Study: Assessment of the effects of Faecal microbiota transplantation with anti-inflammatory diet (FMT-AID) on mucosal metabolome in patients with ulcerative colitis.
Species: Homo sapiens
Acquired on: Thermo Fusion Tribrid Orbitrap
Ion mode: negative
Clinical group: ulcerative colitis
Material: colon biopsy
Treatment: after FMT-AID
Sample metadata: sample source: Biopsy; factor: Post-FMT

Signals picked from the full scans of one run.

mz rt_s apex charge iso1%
432.189 406 1.0e4 - -
396.891 406 7.5e3 - -
206.082 406 7.3e3 - -
683.447 408 4.2e4 1 38
369.215 408 1.4e4 - -
174.951 408 1.1e4 - -
453.236 408 9.6e3 - -
246.937 408 7.7e3 - -
173.118 408 7.2e3 - -
160.893 408 6.9e3 - -
326.904 408 6.7e3 - -
84.990 408 5.1e3 - -
209.085 409 6.8e4 - -
250.072 409 5.3e4 1 16
164.927 409 4.3e4 - -
174.002 409 2.2e4 - -
607.078 409 2.2e4 - -
442.231 409 1.5e4 - -
326.209 409 1.5e4 - -
308.002 409 1.5e4 - -
357.985 409 1.1e4 - -
652.082 409 1.0e4 - -
174.059 409 7.9e3 - -
426.561 409 7.0e3 - -
197.902 409 6.3e3 - -
227.894 409 5.7e3 - -
413.204 411 8.7e4 1 17
91.006 411 2.5e4 - -
531.279 411 1.8e4 - -
91.010 411 9.0e3 - -
390.874 411 8.3e3 - -
452.923 411 7.8e3 - -
192.067 411 7.8e3 - -
205.087 411 6.4e3 - -
368.890 411 6.1e3 - -
390.982 411 6.1e3 - -
218.049 413 5.2e4 - -
463.184 413 2.2e4 - -
325.537 413 2.1e4 - -
215.093 413 1.8e4 - -
381.215 413 1.2e4 - -
116.931 413 1.1e4 - -
324.058 413 9.2e3 - -
221.082 413 8.0e3 - -
229.108 413 7.4e3 - -
162.049 413 6.8e3 - -
145.942 413 5.3e3 - -
112.987 415 1.1e4 - -
505.194 415 9.4e3 - -
174.960 415 7.8e3 - -
91.013 416 4.1e4 - -
260.104 416 1.1e4 - -
324.157 416 9.8e3 - -
677.866 416 9.7e3 - -
112.004 416 6.8e3 - -
153.056 416 6.7e3 - -
139.015 416 6.5e3 - -
437.849 416 5.5e3 - -
240.081 416 5.3e3 - -
243.114 418 1.8e4 - -
259.130 418 1.7e4 - -
100.926 418 5.9e3 - -
433.173 420 5.0e4 - -
188.075 420 2.1e4 - -
652.295 420 1.9e4 - -
344.183 420 1.5e4 - -
356.147 420 1.4e4 - -
273.092 420 1.3e4 - -
202.961 420 7.5e3 - -
661.871 422 8.8e4 2 68
316.188 422 7.9e4 1 14
230.956 422 6.5e4 - -
394.162 422 5.1e4 - -
510.257 422 1.8e4 - -
239.056 422 1.8e4 - -
328.152 422 1.4e4 - -
271.929 422 9.8e3 - -
439.068 422 9.6e3 - -
515.284 422 7.3e3 - -
213.077 422 6.9e3 - -
237.908 422 6.4e3 - -
196.061 422 5.9e3 - -
177.056 422 5.2e3 - -
91.002 424 3.7e4 - -
555.279 424 3.5e4 - -
784.494 424 2.8e4 1 46
576.236 424 2.5e4 - -
530.277 424 2.4e4 - -
306.938 424 1.6e4 - -
323.125 424 1.1e4 - -
89.015 424 1.1e4 - -
385.874 424 1.1e4 - -
385.102 424 1.1e4 - -
305.018 424 9.9e3 - -
369.861 424 5.8e3 - -
90.994 425 4.5e4 - -
309.107 425 2.6e4 - -
358.199 425 1.7e4 - -
190.051 425 1.7e4 - -
668.879 425 1.3e4 2 96
